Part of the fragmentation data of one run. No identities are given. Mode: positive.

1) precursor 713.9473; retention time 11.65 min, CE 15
BEGIN PEAKS
mz[107.8702]=0.103
mz[418.3657]=0.125
mz[420.9225]=0.141
mz[439.2730]=0.160
mz[445.7740]=0.129
mz[510.8122]=0.121
mz[520.5298]=0.095
mz[524.7164]=0.127
mz[540.3232]=0.103
mz[547.8494]=0.114
mz[548.0188]=0.102
mz[551.3542]=0.113
mz[582.5591]=0.135
mz[601.3123]=0.230
mz[636.4030]=0.208
mz[654.0984]=0.097
mz[659.0499]=0.111
mz[663.2498]=0.110
mz[664.3968]=0.100
mz[673.1152]=0.097
mz[675.0815]=0.106
mz[679.4443]=0.103
mz[679.6248]=0.148
mz[681.2839]=0.110
mz[687.4170]=0.199
mz[693.0328]=0.526
mz[695.0050]=0.110
mz[695.2865]=0.130
mz[702.5757]=0.162
mz[702.9301]=0.151
mz[703.2399]=0.172
mz[703.4276]=0.135
mz[704.7725]=0.129
mz[713.9472]=1.000
END PEAKS

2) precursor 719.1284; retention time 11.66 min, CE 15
BEGIN PEAKS
mz[89.0600]=0.581
mz[104.9439]=0.813
mz[318.8298]=0.575
mz[363.9279]=0.994
mz[379.2368]=0.600
mz[429.6648]=0.587
mz[447.6678]=0.500
mz[464.4761]=0.519
mz[511.3007]=0.594
mz[552.3347]=0.462
mz[563.3340]=0.519
mz[574.8675]=0.775
mz[582.6909]=0.581
mz[586.1728]=0.506
mz[619.1224]=0.750
mz[645.3988]=0.487
mz[647.0585]=0.713
mz[653.6614]=0.569
mz[673.6812]=0.513
mz[676.0897]=0.481
mz[679.9280]=1.000
mz[689.6126]=0.787
mz[695.4124]=0.531
mz[705.0886]=0.419
mz[706.1113]=0.487
mz[706.1638]=0.631
mz[707.1013]=0.481
mz[707.1144]=0.994
mz[711.4360]=0.858
mz[716.3228]=0.450
mz[717.2556]=0.556
END PEAKS

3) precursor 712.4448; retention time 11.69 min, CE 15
BEGIN PEAKS
mz[89.0596]=0.528
mz[380.2554]=0.432
mz[426.9217]=0.506
mz[478.7949]=0.432
mz[544.0113]=0.494
mz[553.9225]=0.403
mz[556.3477]=1.000
mz[560.5067]=0.494
mz[563.3569]=0.454
mz[569.6933]=0.454
mz[582.3616]=0.460
mz[595.1349]=0.426
mz[599.8132]=0.676
mz[631.1702]=0.494
mz[674.6016]=0.483
mz[679.6726]=0.778
mz[680.6680]=0.540
mz[682.6915]=0.500
mz[688.1178]=0.500
mz[688.1369]=0.688
mz[688.2490]=0.415
mz[689.0295]=0.528
mz[689.7635]=0.420
mz[691.2707]=0.721
mz[696.8407]=0.596
mz[699.7631]=0.472
mz[701.8113]=0.449
mz[702.2625]=0.880
mz[703.7705]=0.744
mz[703.9489]=0.477
mz[704.1013]=0.688
mz[704.2784]=0.517
mz[704.6140]=0.920
mz[712.4451]=0.530
END PEAKS

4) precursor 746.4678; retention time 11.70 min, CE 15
BEGIN PEAKS
mz[162.8363]=0.330
mz[380.0734]=0.323
mz[487.3237]=0.297
mz[550.9027]=0.357
mz[590.3552]=0.274
mz[597.6243]=0.376
mz[614.3489]=0.300
mz[620.3524]=0.514
mz[648.7579]=0.364
mz[653.9118]=0.552
mz[659.4284]=0.379
mz[679.4239]=0.469
mz[689.8130]=0.282
mz[698.6718]=0.357
mz[717.2652]=0.387
mz[724.4457]=0.334
mz[725.7402]=0.372
mz[730.6611]=0.300
mz[733.6143]=0.270
mz[735.6561]=0.413
mz[735.8014]=0.398
mz[736.1195]=1.000
mz[736.4287]=0.665
mz[737.1619]=0.383
mz[738.4526]=0.285
mz[738.6248]=0.376
mz[740.2812]=0.466
mz[740.6486]=0.454
mz[744.6651]=0.300
END PEAKS

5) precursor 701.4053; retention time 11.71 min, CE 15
BEGIN PEAKS
mz[89.0594]=0.031
mz[184.0732]=0.128
mz[354.3387]=0.032
mz[447.2712]=0.032
mz[469.8879]=0.040
mz[495.2851]=0.058
mz[503.9691]=0.038
mz[535.2991]=0.037
mz[537.0080]=0.037
mz[563.3500]=0.035
mz[565.5996]=0.046
mz[566.3428]=0.037
mz[568.3449]=0.033
mz[598.7784]=0.055
mz[615.1328]=0.036
mz[616.8793]=0.031
mz[642.3952]=0.039
mz[650.0759]=0.041
mz[652.1813]=0.042
mz[658.9162]=0.032
mz[662.2727]=0.035
mz[667.5768]=0.041
mz[669.1331]=0.038
mz[673.4284]=0.031
mz[673.9205]=0.046
mz[673.9838]=0.035
mz[683.4403]=0.048
mz[684.8862]=0.063
mz[689.4142]=0.056
mz[689.4516]=0.071
mz[689.7799]=0.034
mz[691.0449]=0.031
mz[691.7790]=0.044
mz[692.2720]=0.034
mz[699.6017]=0.031
mz[701.4053]=1.000
END PEAKS

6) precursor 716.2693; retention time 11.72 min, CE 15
BEGIN PEAKS
mz[419.7393]=0.474
mz[446.2772]=0.526
mz[461.2744]=0.539
mz[479.2841]=0.552
mz[529.1599]=0.591
mz[582.0311]=0.494
mz[594.8743]=0.636
mz[597.3602]=0.604
mz[600.5757]=0.649
mz[602.1191]=0.689
mz[634.4211]=0.559
mz[642.3962]=0.870
mz[643.0245]=0.565
mz[658.5748]=0.507
mz[687.0981]=0.656
mz[690.0954]=0.533
mz[690.1588]=0.552
mz[691.5490]=0.526
mz[696.4321]=0.500
mz[699.8271]=0.494
mz[704.2894]=0.474
mz[705.0897]=0.591
mz[705.9298]=0.474
mz[705.9645]=0.474
mz[706.3797]=0.487
mz[706.5935]=0.565
mz[706.9604]=0.480
mz[707.2528]=0.470
mz[707.2643]=0.566
mz[709.0467]=0.591
mz[714.0225]=1.000
mz[714.2609]=0.474
mz[714.4468]=0.809
mz[714.6446]=0.623
mz[714.7428]=0.721
mz[714.7643]=0.721
END PEAKS

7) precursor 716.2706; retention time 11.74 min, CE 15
BEGIN PEAKS
mz[89.0610]=0.813
mz[453.5215]=0.626
mz[472.4844]=0.573
mz[483.2927]=0.633
mz[499.6535]=0.700
mz[517.8406]=0.487
mz[547.3464]=0.880
mz[553.5181]=0.813
mz[570.5368]=0.620
mz[574.0657]=0.680
mz[578.3580]=0.561
mz[588.3558]=0.966
mz[592.0397]=0.707
mz[621.6651]=0.567
mz[622.0599]=0.573
mz[627.3618]=0.580
mz[650.0084]=0.600
mz[665.0906]=0.600
mz[673.5639]=0.480
mz[676.1749]=0.702
mz[691.6294]=0.824
mz[692.2503]=1.000
mz[694.1553]=0.720
mz[695.0878]=0.933
mz[699.9672]=0.480
mz[703.4604]=0.633
mz[705.4238]=0.487
mz[706.4568]=0.960
mz[706.6152]=0.573
mz[707.4294]=0.893
mz[708.6217]=0.693
mz[709.6547]=0.626
mz[711.2137]=0.653
mz[712.0931]=0.974
mz[714.1760]=0.513
mz[714.6595]=0.560
END PEAKS

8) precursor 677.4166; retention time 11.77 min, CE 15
BEGIN PEAKS
mz[159.1362]=0.313
mz[169.0862]=0.269
mz[373.2174]=0.233
mz[377.2206]=0.260
mz[421.7497]=0.273
mz[441.2567]=0.255
mz[470.2146]=0.228
mz[498.2869]=0.318
mz[503.9129]=0.269
mz[514.7565]=0.394
mz[534.0030]=0.390
mz[538.3418]=0.318
mz[557.3360]=0.296
mz[559.0941]=0.246
mz[582.6910]=0.300
mz[583.8787]=0.260
mz[600.5522]=0.313
mz[610.3785]=0.260
mz[613.1246]=0.273
mz[619.1284]=0.520
mz[623.3983]=0.313
mz[630.3926]=0.394
mz[634.4145]=0.309
mz[638.3885]=0.255
mz[642.6548]=0.403
mz[648.0669]=0.349
mz[649.2016]=0.331
mz[657.3901]=0.345
mz[661.0551]=0.287
mz[666.7400]=0.273
mz[667.4315]=0.273
mz[668.1054]=0.609
mz[669.4238]=0.509
mz[672.9182]=0.444
mz[675.4349]=0.394
mz[677.4243]=1.000
END PEAKS

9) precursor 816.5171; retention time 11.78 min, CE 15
BEGIN PEAKS
mz[179.1177]=0.480
mz[397.8900]=0.456
mz[514.3173]=0.456
mz[522.5056]=0.842
mz[528.9878]=0.685
mz[530.9625]=0.701
mz[539.9849]=0.787
mz[562.3501]=0.677
mz[566.2954]=0.504
mz[633.9744]=0.543
mz[660.7545]=0.480
mz[669.1937]=0.598
mz[670.1018]=1.000
mz[676.7226]=0.740
mz[689.4364]=0.858
mz[692.0761]=0.748
mz[695.1111]=0.653
mz[717.9448]=0.519
mz[734.2111]=0.535
mz[738.8150]=0.921
mz[740.4581]=0.441
mz[751.1469]=0.889
mz[757.9614]=0.519
mz[771.2350]=0.590
mz[775.9742]=0.606
mz[782.6799]=0.835
mz[786.8338]=0.622
mz[791.3010]=0.889
mz[799.8568]=0.456
mz[800.2720]=0.472
mz[804.7131]=0.976
mz[805.5771]=0.543
mz[806.4976]=0.559
mz[812.0001]=0.653
END PEAKS

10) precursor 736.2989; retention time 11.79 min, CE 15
BEGIN PEAKS
mz[82.9769]=1.000
mz[277.8461]=0.821
mz[402.2434]=0.608
mz[430.2744]=0.449
mz[432.5028]=0.532
mz[438.2660]=0.622
mz[442.2648]=0.897
mz[446.6650]=0.519
mz[464.9597]=0.468
mz[475.2851]=0.830
mz[484.2559]=0.584
mz[505.2773]=0.609
mz[517.0763]=0.442
mz[537.3276]=0.481
mz[546.3490]=0.455
mz[564.3362]=0.545
mz[606.3492]=0.731
mz[607.3748]=0.479
mz[635.3973]=0.956
mz[653.3931]=0.801
mz[653.7898]=0.481
mz[664.8708]=0.455
mz[675.0273]=0.564
mz[689.4125]=0.494
mz[690.7534]=0.468
mz[698.0374]=0.667
mz[706.6292]=0.526
mz[706.6490]=0.481
mz[708.7901]=0.455
mz[723.2821]=0.571
mz[724.0088]=0.545
mz[724.2747]=0.475
mz[726.4431]=0.468
mz[733.4415]=0.462
END PEAKS

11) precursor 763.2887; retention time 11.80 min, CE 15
BEGIN PEAKS
mz[59.0488]=0.378
mz[193.1285]=0.387
mz[244.1482]=0.298
mz[424.7535]=0.324
mz[446.2679]=0.439
mz[459.9494]=0.477
mz[485.2914]=0.298
mz[515.6148]=0.345
mz[559.0724]=0.302
mz[581.3675]=0.302
mz[607.6409]=0.302
mz[643.3730]=0.311
mz[674.7691]=0.341
mz[707.2508]=0.307
mz[715.4453]=0.775
mz[720.8066]=1.000
mz[727.4370]=0.548
mz[730.2488]=0.358
mz[730.4507]=0.324
mz[730.8917]=0.473
mz[735.6240]=0.328
mz[738.6307]=0.294
mz[740.5753]=0.754
mz[741.4785]=0.647
mz[745.1591]=0.387
mz[749.6636]=0.588
mz[749.8720]=0.681
mz[750.0517]=0.307
mz[750.0731]=0.519
mz[750.2070]=0.387
mz[753.4665]=0.843
mz[755.1816]=0.719
mz[759.6656]=0.417
mz[761.7227]=0.392
mz[763.2935]=0.430
END PEAKS

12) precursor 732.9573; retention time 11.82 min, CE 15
BEGIN PEAKS
mz[158.9907]=0.478
mz[373.2694]=0.399
mz[380.2431]=0.394
mz[475.2906]=0.429
mz[546.9158]=0.507
mz[550.7031]=0.404
mz[557.0240]=0.483
mz[589.5591]=0.542
mz[596.1201]=0.513
mz[619.1394]=0.444
mz[625.2025]=0.458
mz[644.7361]=0.483
mz[657.9034]=0.444
mz[688.0682]=0.498
mz[702.4136]=0.527
mz[703.5115]=0.399
mz[704.0189]=0.665
mz[705.8062]=0.507
mz[706.4399]=0.596
mz[709.0519]=0.557
mz[709.5731]=0.695
mz[709.9541]=0.686
mz[711.4417]=0.857
mz[711.5428]=0.429
mz[715.7343]=0.611
mz[715.9619]=0.689
mz[720.2559]=0.468
mz[720.2852]=0.444
mz[721.4587]=0.468
mz[723.4512]=1.000
mz[728.7477]=0.434
mz[730.9773]=0.409
mz[732.9606]=0.460
END PEAKS

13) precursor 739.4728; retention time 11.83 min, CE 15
BEGIN PEAKS
mz[184.0701]=0.447
mz[447.2714]=0.465
mz[478.9370]=0.363
mz[488.3065]=0.465
mz[499.9634]=0.451
mz[530.7561]=0.363
mz[541.8348]=0.344
mz[553.4755]=0.637
mz[562.1010]=0.326
mz[562.3602]=0.512
mz[604.9654]=0.344
mz[638.7333]=0.581
mz[647.8889]=0.326
mz[654.0095]=0.330
mz[664.7464]=0.465
mz[682.0948]=1.000
mz[683.8688]=0.428
mz[685.2407]=0.409
mz[706.6135]=0.623
mz[711.8591]=0.372
mz[714.1688]=0.326
mz[720.2542]=0.419
mz[721.1066]=0.628
mz[722.0633]=0.354
mz[724.0499]=0.484
mz[727.0336]=0.405
mz[728.4468]=0.577
mz[729.8873]=0.460
mz[730.7858]=0.330
mz[731.7098]=0.837
mz[734.0095]=0.354
END PEAKS

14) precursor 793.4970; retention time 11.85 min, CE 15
BEGIN PEAKS
mz[89.0603]=0.198
mz[456.3194]=0.213
mz[552.3246]=0.246
mz[607.3829]=0.158
mz[612.8958]=0.188
mz[620.7072]=0.158
mz[640.4203]=0.223
mz[650.1567]=0.201
mz[653.8860]=0.188
mz[666.2263]=0.155
mz[673.8977]=0.206
mz[680.4268]=0.195
mz[708.6547]=0.168
mz[737.4467]=0.240
mz[739.7479]=0.190
mz[744.9762]=0.201
mz[750.9895]=0.160
mz[753.4542]=0.261
mz[762.2250]=0.188
mz[764.2509]=0.204
mz[765.8013]=0.296
mz[769.4648]=0.183
mz[770.3027]=0.266
mz[772.0798]=0.203
mz[778.6741]=0.181
mz[778.6857]=0.187
mz[779.2946]=0.190
mz[779.6644]=0.286
mz[780.1420]=0.160
mz[782.2672]=0.158
mz[784.9714]=0.258
mz[786.6562]=0.236
mz[790.4797]=0.283
mz[791.8156]=0.444
mz[793.4963]=1.000
END PEAKS

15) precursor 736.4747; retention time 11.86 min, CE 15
BEGIN PEAKS
mz[213.1109]=0.333
mz[343.2007]=0.297
mz[348.2121]=0.301
mz[409.2405]=0.342
mz[421.9404]=0.338
mz[425.2623]=0.289
mz[431.2482]=0.346
mz[456.0399]=0.431
mz[478.1720]=0.407
mz[524.6463]=0.297
mz[559.8335]=0.338
mz[572.6996]=0.329
mz[578.3480]=0.403
mz[626.1173]=0.313
mz[668.8160]=0.309
mz[672.2614]=0.358
mz[682.1046]=0.289
mz[684.6542]=0.289
mz[686.0257]=0.687
mz[687.7631]=0.305
mz[698.9222]=0.305
mz[709.4244]=0.370
mz[709.4457]=0.374
mz[713.1625]=0.411
mz[719.5931]=0.354
mz[723.0408]=0.528
mz[724.2719]=0.398
mz[725.4614]=0.561
mz[725.5975]=0.297
mz[726.2440]=0.358
mz[726.4336]=0.317
mz[726.5975]=0.423
mz[726.6190]=0.350
mz[728.4340]=0.537
mz[729.9723]=0.309
mz[736.4693]=1.000
END PEAKS

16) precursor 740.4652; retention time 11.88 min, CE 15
BEGIN PEAKS
mz[89.0578]=0.258
mz[311.9226]=0.282
mz[342.1141]=0.265
mz[458.4836]=0.318
mz[489.8593]=0.513
mz[602.1064]=0.248
mz[602.3562]=0.245
mz[658.4308]=0.322
mz[664.7436]=0.282
mz[666.9222]=0.275
mz[669.6212]=0.446
mz[689.9695]=0.335
mz[697.3042]=0.251
mz[709.1218]=0.402
mz[714.1926]=0.278
mz[714.8487]=0.292
mz[718.7656]=0.375
mz[722.0383]=0.258
mz[722.4602]=0.419
mz[726.0214]=0.385
mz[727.1246]=0.248
mz[728.2209]=0.285
mz[728.8632]=0.630
mz[729.0589]=0.248
mz[729.5609]=0.325
mz[730.1667]=0.241
mz[730.6357]=0.248
mz[731.1210]=0.318
mz[732.6808]=0.422
mz[733.4667]=0.358
mz[736.1448]=0.496
mz[737.3563]=0.573
mz[740.4672]=1.000
END PEAKS

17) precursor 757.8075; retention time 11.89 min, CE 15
BEGIN PEAKS
mz[86.0960]=0.113
mz[178.1280]=0.144
mz[184.0689]=0.239
mz[184.0740]=1.000
mz[225.1251]=0.118
mz[418.7567]=0.148
mz[527.3420]=0.118
mz[588.7101]=0.144
mz[592.5718]=0.129
mz[598.3381]=0.114
mz[605.8854]=0.167
mz[657.6291]=0.130
mz[709.0852]=0.159
mz[711.2761]=0.126
mz[715.4292]=0.133
mz[716.9465]=0.183
mz[728.4249]=0.138
mz[729.9016]=0.157
mz[731.5810]=0.153
mz[745.4689]=0.114
mz[746.6541]=0.120
mz[747.9144]=0.157
mz[749.1398]=0.173
mz[754.2064]=0.127
mz[756.2991]=0.130
mz[757.8043]=0.133
END PEAKS

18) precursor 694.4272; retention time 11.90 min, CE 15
BEGIN PEAKS
mz[59.0503]=0.168
mz[151.0878]=0.127
mz[357.7380]=0.112
mz[428.2625]=0.274
mz[475.2828]=0.164
mz[503.9676]=0.153
mz[505.3362]=0.147
mz[512.3427]=0.112
mz[513.3218]=0.119
mz[516.6003]=0.256
mz[528.6639]=0.177
mz[534.9878]=0.147
mz[539.8367]=0.119
mz[546.8655]=0.162
mz[550.3323]=0.138
mz[562.8474]=0.185
mz[594.4454]=0.147
mz[598.6252]=0.162
mz[605.0773]=0.224
mz[613.5662]=0.131
mz[615.3752]=0.211
mz[618.4373]=0.239
mz[630.1357]=0.159
mz[640.7419]=0.168
mz[644.8881]=0.119
mz[660.9781]=0.409
mz[667.0786]=0.200
mz[670.3339]=0.198
mz[674.6491]=0.125
mz[676.7253]=0.166
mz[678.6144]=0.144
mz[682.4235]=0.162
mz[684.2632]=0.157
mz[686.2980]=0.157
mz[691.8389]=0.263
mz[694.4318]=1.000
END PEAKS

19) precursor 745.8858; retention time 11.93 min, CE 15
BEGIN PEAKS
mz[87.0431]=0.333
mz[103.9012]=0.430
mz[184.0718]=0.322
mz[387.2365]=0.305
mz[416.0085]=0.354
mz[600.9592]=0.390
mz[621.8792]=0.354
mz[633.5380]=0.707
mz[637.0609]=0.305
mz[641.4095]=0.390
mz[644.9850]=0.349
mz[646.8860]=0.518
mz[662.2080]=0.679
mz[699.8792]=0.442
mz[702.4309]=0.362
mz[706.4504]=0.667
mz[706.7736]=0.418
mz[718.8426]=0.827
mz[719.2371]=0.309
mz[720.7896]=0.293
mz[721.4511]=0.313
mz[723.7718]=0.341
mz[724.1205]=0.289
mz[728.8641]=0.426
mz[729.2653]=0.365
mz[732.0516]=1.000
mz[735.4698]=0.297
mz[735.9534]=0.402
mz[737.6210]=0.370
mz[737.6654]=0.309
END PEAKS

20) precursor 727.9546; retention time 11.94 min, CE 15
BEGIN PEAKS
mz[208.1376]=0.296
mz[372.2390]=0.377
mz[372.7304]=0.282
mz[373.7115]=0.314
mz[451.2974]=0.350
mz[489.3044]=0.291
mz[490.0359]=0.309
mz[495.6795]=0.259
mz[570.7089]=0.409
mz[608.8771]=0.304
mz[618.4923]=0.427
mz[624.8922]=0.287
mz[632.0613]=0.459
mz[633.7665]=0.273
mz[637.0589]=0.391
mz[647.3117]=0.559
mz[660.0023]=0.405
mz[666.7363]=0.605
mz[667.8072]=0.296
mz[668.1461]=0.296
mz[673.4507]=0.327
mz[675.5725]=1.000
mz[678.0882]=0.296
mz[696.2869]=0.359
mz[696.9391]=0.273
mz[698.7784]=0.355
mz[699.8428]=0.359
mz[706.0152]=0.400
mz[709.7774]=0.523
mz[711.8997]=0.382
mz[713.1301]=0.287
mz[713.7859]=0.318
mz[716.8847]=0.259
mz[718.0226]=0.332
mz[718.4505]=0.287
mz[720.3741]=0.309
END PEAKS

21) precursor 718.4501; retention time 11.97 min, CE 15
BEGIN PEAKS
mz[148.9320]=0.412
mz[161.9030]=0.473
mz[458.0379]=0.729
mz[485.8008]=0.601
mz[495.3177]=0.398
mz[532.6813]=0.561
mz[567.1698]=0.479
mz[577.8340]=0.398
mz[580.3606]=0.378
mz[591.4026]=0.392
mz[591.7275]=1.000
mz[606.5731]=0.412
mz[614.6267]=0.385
mz[616.8792]=0.426
mz[617.9769]=0.439
mz[621.3691]=0.466
mz[626.3270]=0.378
mz[629.3669]=0.507
mz[655.8223]=0.372
mz[666.5623]=0.412
mz[676.9269]=0.392
mz[683.1151]=0.432
mz[683.4167]=0.385
mz[684.3327]=0.581
mz[688.2538]=0.453
mz[690.4171]=0.749
mz[695.4339]=0.540
mz[704.0363]=0.628
mz[704.4268]=0.655
mz[706.6013]=0.635
mz[707.0038]=0.365
mz[707.4506]=0.478
mz[708.2457]=0.439
mz[711.0450]=0.507
mz[716.5026]=0.412
END PEAKS

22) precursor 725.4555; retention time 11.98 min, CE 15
BEGIN PEAKS
mz[244.8079]=0.347
mz[353.4002]=0.407
mz[432.2654]=0.427
mz[443.7653]=0.342
mz[473.3100]=0.352
mz[474.7913]=0.528
mz[498.8573]=0.357
mz[501.0963]=0.382
mz[515.2996]=0.462
mz[523.5355]=0.372
mz[547.3491]=0.377
mz[554.6809]=0.347
mz[556.5628]=0.638
mz[565.9495]=0.452
mz[640.4026]=0.372
mz[642.4127]=0.437
mz[643.3983]=0.481
mz[662.5873]=0.548
mz[666.1700]=0.377
mz[670.8148]=0.372
mz[686.9164]=0.402
mz[699.0010]=0.457
mz[700.6377]=0.437
mz[702.6395]=0.467
mz[703.9409]=0.337
mz[704.4153]=0.367
mz[704.5757]=0.367
mz[705.7075]=0.854
mz[706.2427]=0.518
mz[708.9324]=0.764
mz[709.9556]=0.513
mz[711.8635]=0.377
mz[713.0055]=0.488
mz[714.4315]=0.347
mz[715.0178]=1.000
mz[725.4450]=0.841
END PEAKS

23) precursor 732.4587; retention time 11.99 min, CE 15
BEGIN PEAKS
mz[431.2586]=0.130
mz[499.9737]=0.177
mz[508.6508]=0.135
mz[555.3393]=0.135
mz[584.2695]=0.194
mz[596.6152]=0.165
mz[620.5782]=0.190
mz[630.3762]=0.120
mz[644.3986]=0.133
mz[665.3767]=0.250
mz[675.9306]=0.118
mz[680.2216]=0.128
mz[694.3128]=0.126
mz[697.5852]=0.122
mz[700.2427]=0.126
mz[705.4465]=0.201
mz[706.4218]=0.162
mz[708.2302]=0.122
mz[709.2458]=0.243
mz[709.6705]=0.147
mz[712.0344]=0.288
mz[713.1827]=0.152
mz[715.1926]=0.118
mz[716.4436]=0.126
mz[720.0483]=0.314
mz[720.2611]=0.209
mz[722.4399]=0.276
mz[723.8032]=0.135
mz[724.1088]=0.132
mz[729.1340]=0.190
mz[732.4570]=1.000
END PEAKS

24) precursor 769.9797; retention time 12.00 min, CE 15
BEGIN PEAKS
mz[184.0727]=0.473
mz[373.2342]=0.412
mz[409.2482]=0.380
mz[417.2491]=0.316
mz[422.7304]=0.396
mz[446.7721]=0.308
mz[461.5256]=0.284
mz[464.2975]=0.472
mz[553.3378]=0.280
mz[612.7540]=0.384
mz[619.7811]=0.384
mz[621.6313]=0.292
mz[644.1415]=0.376
mz[648.5596]=0.336
mz[667.4160]=0.336
mz[682.2238]=0.456
mz[690.0883]=0.712
mz[697.2581]=0.396
mz[713.1595]=0.344
mz[723.1495]=1.000
mz[734.4433]=0.476
mz[739.4589]=0.308
mz[741.9435]=0.640
mz[745.9561]=0.404
mz[746.4523]=0.316
mz[755.6779]=0.412
mz[756.9814]=0.432
mz[758.3707]=0.324
mz[758.4751]=0.403
mz[758.6906]=0.300
mz[760.6208]=0.696
mz[762.3164]=0.284
mz[768.4777]=0.332
mz[769.9791]=0.436
END PEAKS

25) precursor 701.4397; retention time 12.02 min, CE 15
BEGIN PEAKS
mz[86.0962]=0.194
mz[111.0039]=0.225
mz[133.0874]=0.200
mz[184.0718]=1.000
mz[257.1320]=0.203
mz[262.1882]=0.191
mz[363.3674]=0.244
mz[399.0895]=0.213
mz[407.9133]=0.194
mz[409.2869]=0.209
mz[420.3305]=0.284
mz[462.1684]=0.228
mz[495.8309]=0.213
mz[498.8012]=0.238
mz[526.5047]=0.441
mz[534.0015]=0.344
mz[557.9692]=0.197
mz[578.3221]=0.402
mz[643.8029]=0.275
mz[665.2680]=0.266
mz[668.8391]=0.206
mz[669.0860]=0.213
mz[670.1320]=0.444
mz[678.1368]=0.234
mz[681.0904]=0.191
mz[682.4176]=0.544
mz[682.9154]=0.197
mz[684.5292]=0.406
mz[689.5879]=0.238
mz[690.5836]=0.319
mz[690.6334]=0.284
mz[691.9974]=0.312
mz[692.0961]=0.213
mz[692.1205]=0.310
END PEAKS

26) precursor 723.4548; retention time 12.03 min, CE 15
BEGIN PEAKS
mz[87.0813]=0.094
mz[89.0588]=0.100
mz[158.1623]=0.098
mz[381.2356]=0.166
mz[403.2315]=0.092
mz[423.0097]=0.105
mz[424.7581]=0.173
mz[431.0305]=0.110
mz[432.0120]=0.113
mz[535.4504]=0.094
mz[562.6914]=0.100
mz[592.7364]=0.124
mz[602.3743]=0.106
mz[627.2852]=0.133
mz[649.4354]=0.120
mz[664.6252]=0.094
mz[672.6729]=0.180
mz[688.8382]=0.100
mz[691.6147]=0.198
mz[696.6111]=0.106
mz[702.2622]=0.098
mz[705.4464]=0.317
mz[706.2295]=0.105
mz[709.6169]=0.109
mz[709.9289]=0.153
mz[712.2675]=0.103
mz[713.0187]=0.195
mz[713.7248]=0.135
mz[713.8712]=0.105
mz[715.5751]=0.159
mz[716.1479]=0.155
mz[718.9312]=0.098
mz[720.1728]=0.106
mz[723.4580]=1.000
END PEAKS

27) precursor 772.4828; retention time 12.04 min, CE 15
BEGIN PEAKS
mz[177.1101]=0.360
mz[184.0739]=0.563
mz[331.1530]=0.280
mz[434.2645]=0.249
mz[508.9860]=0.311
mz[563.3263]=0.318
mz[567.8279]=0.373
mz[584.3812]=0.353
mz[616.0336]=0.349
mz[620.4061]=0.449
mz[632.0619]=0.326
mz[652.0376]=0.330
mz[660.6703]=0.357
mz[667.3949]=0.249
mz[669.2028]=0.641
mz[722.4562]=0.268
mz[723.3774]=0.333
mz[728.2574]=0.272
mz[732.9475]=0.456
mz[735.6817]=0.322
mz[737.6564]=0.257
mz[748.3513]=0.364
mz[754.2695]=0.284
mz[756.0709]=0.376
mz[756.9786]=0.284
mz[757.4717]=0.295
mz[758.6759]=0.384
mz[760.5790]=0.541
mz[761.0830]=0.345
mz[761.2792]=0.395
mz[761.4831]=0.368
mz[762.9739]=0.333
mz[763.7521]=0.311
mz[764.1166]=0.284
mz[764.4894]=0.380
mz[772.4825]=1.000
END PEAKS

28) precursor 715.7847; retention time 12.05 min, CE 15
BEGIN PEAKS
mz[89.0593]=0.909
mz[249.8137]=0.629
mz[301.1550]=0.529
mz[400.0392]=0.426
mz[416.2503]=0.440
mz[467.4086]=0.594
mz[490.7786]=0.461
mz[501.3133]=0.587
mz[502.0477]=0.559
mz[512.4532]=0.657
mz[529.6531]=0.440
mz[548.9037]=0.853
mz[551.0874]=0.797
mz[554.3579]=0.510
mz[559.0940]=0.587
mz[608.6528]=0.636
mz[612.6984]=0.853
mz[628.4003]=0.482
mz[629.3983]=0.502
mz[633.9698]=0.825
mz[650.0565]=0.426
mz[675.4452]=0.545
mz[691.5986]=1.000
mz[692.5883]=0.566
mz[694.9963]=0.461
mz[697.6845]=0.440
mz[701.8403]=0.454
mz[702.8522]=0.566
mz[703.2369]=0.923
mz[703.4415]=0.479
mz[703.7606]=0.545
mz[704.0930]=0.587
mz[704.6860]=0.454
mz[706.9505]=0.685
mz[710.2084]=0.944
mz[715.7911]=0.979
END PEAKS

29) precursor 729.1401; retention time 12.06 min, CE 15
BEGIN PEAKS
mz[89.0589]=0.530
mz[387.2360]=0.538
mz[412.2487]=0.720
mz[445.0359]=0.477
mz[460.2776]=0.765
mz[482.3007]=0.515
mz[485.5594]=0.659
mz[488.1197]=0.500
mz[509.9845]=0.470
mz[511.3112]=0.584
mz[530.4455]=1.000
mz[548.5330]=0.545
mz[564.2086]=0.659
mz[576.0019]=0.477
mz[577.6842]=0.493
mz[587.3677]=0.690
mz[587.5443]=0.591
mz[599.3496]=0.576
mz[615.5770]=0.508
mz[616.8897]=0.705
mz[619.7330]=0.636
mz[648.5864]=0.508
mz[651.0432]=0.667
mz[678.4512]=0.636
mz[686.6251]=0.523
mz[702.4425]=0.568
mz[706.5779]=0.644
mz[710.0936]=0.568
mz[711.9429]=0.545
mz[715.3204]=0.493
mz[716.2990]=0.796
mz[716.4482]=0.788
mz[716.6140]=0.705
mz[721.3677]=0.576
mz[721.4890]=0.623
END PEAKS

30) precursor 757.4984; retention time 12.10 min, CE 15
BEGIN PEAKS
mz[124.9983]=0.177
mz[184.0741]=1.000
mz[432.9840]=0.260
mz[517.3310]=0.162
mz[537.0840]=0.200
mz[541.3324]=0.164
mz[546.6109]=0.404
mz[552.0674]=0.271
mz[572.3679]=0.167
mz[576.3557]=0.251
mz[578.0103]=0.235
mz[597.7599]=0.184
mz[607.3726]=0.222
mz[609.9935]=0.176
mz[621.8005]=0.389
mz[629.7530]=0.167
mz[629.8639]=0.224
mz[669.1628]=0.167
mz[679.7653]=0.311
mz[688.6309]=0.176
mz[701.0007]=0.169
mz[711.7203]=0.340
mz[722.7735]=0.380
mz[724.4550]=0.313
mz[730.0841]=0.171
mz[730.7868]=0.284
mz[743.4744]=0.209
mz[743.6461]=0.187
mz[743.9586]=0.196
mz[744.4568]=0.274
mz[744.6752]=0.169
mz[748.5569]=0.209
mz[748.6370]=0.247
mz[749.8098]=0.224
mz[754.1006]=0.204
mz[757.5011]=0.174
END PEAKS

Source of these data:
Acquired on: Waters SYNAPT G2-S
